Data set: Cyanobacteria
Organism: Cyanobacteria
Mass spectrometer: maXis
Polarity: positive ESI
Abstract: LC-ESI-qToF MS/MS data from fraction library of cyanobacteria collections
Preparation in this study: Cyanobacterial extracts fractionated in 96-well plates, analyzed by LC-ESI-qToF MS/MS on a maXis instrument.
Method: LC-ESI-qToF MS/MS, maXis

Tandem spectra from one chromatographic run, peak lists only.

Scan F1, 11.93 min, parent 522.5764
mz 155.9858; h 742
mz 158.9877; h 560
mz 184.9217; h 787
mz 240.3033; h 621
mz 252.9223; h 635
mz 270.3196; h 605
mz 287.0378; h 621
mz 299.0186; h 742
mz 317.9583; h 590
mz 321.9203; h 726
mz 328.3978; h 802
mz 332.8996; h 635
mz 362.9842; h 651
mz 364.7304; h 530
mz 385.2371; h 681
mz 386.2353; h 545
mz 479.4289; h 635
mz 481.5895; h 923
mz 482.9301; h 621
mz 484.4314; h 635
mz 488.9051; h 999
mz 492.6615; h 681
mz 506.5892; h 590
mz 520.6180; h 454
mz 520.6615; h 908

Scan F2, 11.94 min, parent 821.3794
mz 156.1655; h 129
mz 158.1257; h 61
mz 161.1312; h 88
mz 162.1349; h 61
mz 162.1602; h 65
mz 226.9886; h 128
mz 252.9223; h 85
mz 259.9493; h 83
mz 273.2386; h 81
mz 284.0212; h 63
mz 354.2296; h 85
mz 378.2603; h 61
mz 430.9771; h 85
mz 448.2641; h 68
mz 452.8729; h 66
mz 459.3333; h 77
mz 488.4168; h 69
mz 584.9784; h 72
mz 676.4476; h 65
mz 678.9966; h 63
mz 684.3486; h 68
mz 685.5458; h 999
mz 686.5479; h 510
mz 687.5562; h 204
mz 688.5436; h 88
mz 702.9872; h 69
mz 818.8641; h 78
mz 819.6631; h 80

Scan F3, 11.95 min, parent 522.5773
mz 123.0887; h 382
mz 148.9876; h 568
mz 184.8877; h 480
mz 214.0939; h 538
mz 226.9503; h 402
mz 240.2680; h 421
mz 243.9340; h 529
mz 270.2688; h 352
mz 270.3141; h 793
mz 272.3240; h 646
mz 282.3351; h 421
mz 320.8610; h 362
mz 324.3263; h 411
mz 326.0667; h 402
mz 357.1490; h 411
mz 387.1597; h 402
mz 388.8727; h 548
mz 401.9743; h 382
mz 408.7856; h 392
mz 458.8463; h 362
mz 480.5135; h 999
mz 480.8741; h 490
mz 486.3312; h 362
mz 489.8043; h 421
mz 494.8202; h 451
mz 506.5232; h 402
mz 519.5642; h 402
mz 520.5739; h 676

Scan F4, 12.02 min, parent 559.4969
mz 158.9631; h 446
mz 159.9784; h 521
mz 207.1008; h 500
mz 216.9170; h 372
mz 226.9528; h 999
mz 235.1332; h 478
mz 276.1612; h 436
mz 277.1310; h 404
mz 282.2696; h 372
mz 286.9225; h 478
mz 330.8578; h 404
mz 341.2875; h 415
mz 352.7979; h 372
mz 355.9108; h 510
mz 377.8830; h 383
mz 402.1957; h 383
mz 420.8856; h 393
mz 422.2382; h 723
mz 478.9800; h 457
mz 557.4385; h 670
mz 557.4973; h 329
mz 557.8429; h 372

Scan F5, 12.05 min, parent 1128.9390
mz 106.9494; h 94
mz 120.9371; h 94
mz 226.9528; h 393
mz 242.9298; h 96
mz 350.2338; h 85
mz 362.9226; h 125
mz 376.2707; h 114
mz 446.8976; h 90
mz 449.9225; h 92
mz 464.5172; h 133
mz 466.5347; h 999
mz 467.5418; h 472
mz 468.5389; h 254
mz 495.2597; h 90
mz 498.9052; h 146
mz 507.1457; h 106
mz 555.0954; h 83
mz 592.8494; h 104
mz 602.5895; h 85
mz 703.5415; h 92
mz 743.5068; h 83
mz 744.8965; h 87
mz 753.8632; h 102
mz 888.9822; h 96
mz 906.8257; h 112
mz 956.7820; h 96
mz 975.8409; h 85
mz 996.0861; h 102

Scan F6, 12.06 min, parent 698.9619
mz 103.1356; h 62
mz 112.8760; h 54
mz 135.0038; h 62
mz 158.9617; h 213
mz 161.0571; h 50
mz 167.1366; h 49
mz 217.9200; h 47
mz 226.9523; h 999
mz 229.0724; h 51
mz 292.9907; h 50
mz 294.9377; h 84
mz 311.2945; h 95
mz 362.9274; h 140
mz 376.3943; h 64
mz 422.9040; h 49
mz 430.9136; h 420
mz 498.9045; h 150
mz 513.3895; h 49
mz 566.8913; h 307
mz 567.8810; h 72
mz 611.4293; h 53
mz 628.8677; h 60
mz 634.8732; h 78
mz 669.4722; h 57
mz 694.7910; h 58
mz 696.4338; h 50
mz 696.5443; h 50
mz 696.6424; h 71

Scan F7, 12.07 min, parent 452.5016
mz 103.9695; h 518
mz 180.9851; h 468
mz 184.8959; h 531
mz 226.9499; h 999
mz 254.8315; h 746
mz 317.2192; h 632
mz 324.2542; h 670
mz 352.8086; h 430
mz 362.9182; h 481
mz 371.1568; h 518
mz 385.1712; h 392
mz 391.2539; h 544
mz 413.2633; h 506
mz 449.4187; h 772

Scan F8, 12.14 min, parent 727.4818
mz 226.9537; h 55
mz 362.9283; h 38
mz 685.4369; h 999
mz 686.4387; h 406
mz 687.4409; h 95
mz 688.4448; h 29
mz 725.5357; h 21

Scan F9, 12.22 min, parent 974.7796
mz 146.9656; h 79
mz 176.9778; h 87
mz 226.9500; h 999
mz 309.1232; h 179
mz 311.2635; h 120
mz 362.9242; h 431
mz 414.7884; h 80
mz 430.9129; h 249
mz 434.9184; h 90
mz 466.5299; h 187
mz 467.5328; h 116
mz 494.5672; h 259
mz 498.9077; h 157
mz 566.8849; h 93
mz 606.4848; h 82
mz 614.2427; h 84
mz 627.2225; h 85
mz 634.8762; h 154
mz 636.8755; h 82
mz 675.2397; h 79
mz 702.8591; h 326
mz 705.2742; h 82
mz 738.2258; h 115
mz 770.8478; h 247
mz 771.8484; h 77
mz 838.8322; h 247
mz 906.8616; h 92
mz 971.5622; h 126

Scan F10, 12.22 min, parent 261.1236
mz 178.9883; h 999
mz 181.9817; h 543
mz 259.0251; h 543
mz 259.1218; h 720
mz 259.2849; h 485

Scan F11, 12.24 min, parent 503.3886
mz 158.9604; h 338
mz 200.9508; h 279
mz 226.9517; h 632
mz 242.9177; h 330
mz 247.1729; h 294
mz 251.1622; h 309
mz 257.1358; h 272
mz 291.1556; h 272
mz 294.7148; h 294
mz 298.9691; h 286
mz 364.9345; h 441
mz 371.1649; h 757
mz 388.8489; h 338
mz 403.3182; h 301
mz 407.3487; h 316
mz 427.3488; h 279
mz 436.2018; h 330
mz 437.1499; h 367
mz 457.3323; h 323
mz 460.9738; h 309
mz 469.2309; h 301
mz 471.9851; h 301
mz 500.2288; h 330
mz 500.3701; h 404
mz 500.5129; h 426
mz 501.2854; h 309
mz 501.3361; h 749
mz 501.5220; h 999

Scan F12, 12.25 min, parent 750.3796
mz 161.8981; h 63
mz 226.9474; h 90
mz 333.1100; h 56
mz 363.9641; h 85
mz 373.2402; h 66
mz 430.9184; h 83
mz 466.5359; h 122
mz 467.5426; h 66
mz 494.5765; h 67
mz 495.5506; h 53
mz 499.3079; h 54
mz 658.0586; h 53
mz 682.1349; h 68
mz 685.4291; h 171
mz 693.3346; h 56
mz 694.3458; h 59
mz 695.3635; h 85
mz 709.3782; h 999
mz 710.3782; h 677
mz 710.4630; h 54
mz 711.3779; h 553
mz 712.3817; h 170
mz 713.3892; h 58
mz 746.8537; h 85
mz 747.5844; h 67
mz 747.7836; h 55
mz 747.8519; h 173
mz 748.8646; h 66

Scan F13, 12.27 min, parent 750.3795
mz 146.1204; h 57
mz 158.9645; h 54
mz 175.9578; h 51
mz 220.0244; h 53
mz 226.9503; h 182
mz 243.9320; h 51
mz 258.1105; h 61
mz 272.9939; h 64
mz 406.9399; h 50
mz 494.5669; h 56
mz 600.8780; h 58
mz 686.4501; h 57
mz 693.3475; h 127
mz 708.1430; h 50
mz 709.3774; h 999
mz 709.6611; h 53
mz 710.3831; h 598
mz 711.3780; h 432
mz 712.3766; h 174
mz 713.3734; h 87
mz 723.8028; h 59
mz 746.8506; h 54
mz 747.5223; h 50
mz 747.5663; h 90
mz 747.8392; h 162
mz 747.9157; h 50
mz 748.8492; h 61
mz 750.3696; h 58

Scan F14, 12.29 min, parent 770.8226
mz 106.9511; h 44
mz 137.0971; h 46
mz 147.1159; h 52
mz 158.9650; h 128
mz 202.1354; h 48
mz 216.9177; h 46
mz 226.9516; h 999
mz 227.9467; h 41
mz 235.1259; h 40
mz 245.1507; h 42
mz 294.9344; h 44
mz 362.9279; h 234
mz 417.0060; h 59
mz 430.9106; h 233
mz 434.9618; h 40
mz 484.3144; h 41
mz 494.5677; h 42
mz 498.9039; h 309
mz 499.9071; h 69
mz 566.8906; h 197
mz 567.8885; h 47
mz 568.0099; h 44
mz 568.8991; h 58
mz 634.8789; h 242
mz 635.8919; h 74
mz 636.8829; h 65
mz 686.4323; h 41
mz 702.8611; h 78

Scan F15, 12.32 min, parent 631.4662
mz 90.9782; h 73
mz 110.9955; h 81
mz 153.0542; h 78
mz 158.9628; h 561
mz 185.8984; h 80
mz 226.8721; h 74
mz 226.9512; h 999
mz 227.9567; h 80
mz 301.1905; h 83
mz 319.2264; h 95
mz 323.6811; h 88
mz 362.9249; h 422
mz 363.9272; h 80
mz 376.2462; h 97
mz 381.9145; h 71
mz 420.8955; h 71
mz 430.9121; h 568
mz 498.9038; h 376
mz 563.4630; h 92
mz 565.0112; h 81
mz 566.8764; h 71
mz 572.7430; h 73
mz 591.3123; h 74
mz 612.4805; h 73
mz 628.5410; h 74
mz 629.3875; h 83
mz 629.4811; h 166
mz 629.5918; h 107

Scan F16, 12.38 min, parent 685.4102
mz 226.9521; h 999
mz 228.9479; h 250
mz 243.9476; h 250
mz 289.2512; h 267
mz 294.9410; h 335
mz 311.9249; h 437
mz 321.2367; h 272
mz 324.2899; h 261
mz 344.2252; h 301
mz 362.9256; h 335
mz 400.3753; h 335
mz 412.9173; h 289
mz 421.8880; h 295
mz 422.4481; h 255
mz 430.9158; h 976
mz 436.9098; h 250
mz 519.7102; h 267
mz 538.8278; h 267
mz 611.9189; h 272
mz 617.5112; h 250
mz 619.5182; h 255
mz 673.1903; h 289
mz 681.4543; h 284
mz 682.4053; h 255
mz 682.6177; h 318
mz 682.6566; h 284
mz 683.4280; h 261
mz 683.4892; h 352

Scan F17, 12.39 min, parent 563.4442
mz 90.9724; h 92
mz 158.9641; h 500
mz 226.9494; h 999
mz 227.9914; h 77
mz 281.6996; h 80
mz 284.2874; h 79
mz 294.9372; h 251
mz 310.3102; h 82
mz 330.8387; h 138
mz 358.1194; h 105
mz 362.8573; h 103
mz 362.9245; h 692
mz 363.9317; h 94
mz 423.8358; h 97
mz 430.9128; h 284
mz 431.8954; h 92
mz 466.5358; h 137
mz 498.9091; h 75
mz 506.5746; h 84
mz 514.7997; h 97
mz 520.5947; h 148
mz 521.5947; h 82
mz 522.5540; h 110
mz 526.3137; h 77
mz 526.9941; h 97
mz 561.4005; h 174
mz 561.5168; h 105
mz 561.5865; h 77

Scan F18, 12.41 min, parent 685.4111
mz 146.1185; h 326
mz 184.9044; h 384
mz 191.1173; h 304
mz 209.9967; h 297
mz 226.9514; h 999
mz 263.1197; h 405
mz 273.1787; h 290
mz 281.9343; h 391
mz 284.8387; h 326
mz 303.2462; h 304
mz 320.8561; h 253
mz 371.1614; h 253
mz 403.3764; h 253
mz 430.9095; h 282
mz 446.9005; h 355
mz 475.5612; h 470
mz 496.2826; h 261
mz 499.4752; h 304
mz 505.3764; h 369
mz 519.4305; h 391
mz 553.0289; h 362
mz 585.4777; h 261
mz 597.3342; h 261
mz 600.8655; h 311
mz 645.4276; h 275
mz 645.6906; h 304
mz 683.4506; h 492
mz 683.6311; h 340

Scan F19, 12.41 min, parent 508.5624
mz 62.9328; h 483
mz 175.9584; h 408
mz 194.0445; h 494
mz 218.1959; h 526
mz 236.1282; h 462
mz 256.2639; h 397
mz 270.2757; h 580
mz 270.3242; h 483
mz 271.0516; h 462
mz 280.8694; h 429
mz 289.7903; h 419
mz 318.7813; h 451
mz 329.1106; h 558
mz 372.1574; h 472
mz 381.1924; h 429
mz 437.2376; h 440
mz 439.1543; h 784
mz 440.1550; h 472
mz 440.8590; h 483
mz 442.3059; h 429
mz 443.7677; h 440
mz 471.8667; h 419
mz 477.7682; h 419
mz 486.8190; h 483
mz 503.8789; h 569
mz 505.4111; h 472
mz 505.5778; h 419
mz 506.5281; h 999

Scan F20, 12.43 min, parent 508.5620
mz 107.9661; h 430
mz 111.0438; h 354
mz 147.1086; h 257
mz 226.9597; h 333
mz 227.2532; h 382
mz 242.2771; h 284
mz 256.2573; h 312
mz 256.3098; h 416
mz 257.2714; h 395
mz 270.3104; h 291
mz 279.8461; h 264
mz 284.2945; h 333
mz 299.1807; h 416
mz 306.9580; h 284
mz 364.9495; h 291
mz 371.1608; h 999
mz 372.1661; h 305
mz 419.0770; h 354
mz 422.9192; h 284
mz 437.2017; h 270
mz 464.5277; h 284
mz 482.5205; h 257
mz 487.1257; h 257
mz 490.5135; h 326
mz 505.4428; h 264
mz 505.5457; h 264
mz 506.5537; h 701
mz 507.0009; h 319

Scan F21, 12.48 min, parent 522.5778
mz 136.0251; h 213
mz 199.8446; h 174
mz 216.9305; h 205
mz 226.9486; h 620
mz 268.3062; h 248
mz 270.3147; h 562
mz 308.2285; h 167
mz 326.3506; h 167
mz 344.1741; h 159
mz 357.2280; h 209
mz 358.9187; h 201
mz 362.9196; h 356
mz 379.9303; h 174
mz 388.8442; h 201
mz 390.9552; h 182
mz 391.2858; h 163
mz 405.4765; h 197
mz 417.1646; h 174
mz 430.9154; h 232
mz 436.7982; h 197
mz 456.9853; h 170
mz 461.5656; h 182
mz 469.4872; h 163
mz 480.5099; h 259
mz 484.1481; h 174
mz 485.3661; h 182
mz 519.2439; h 186
mz 520.5786; h 999
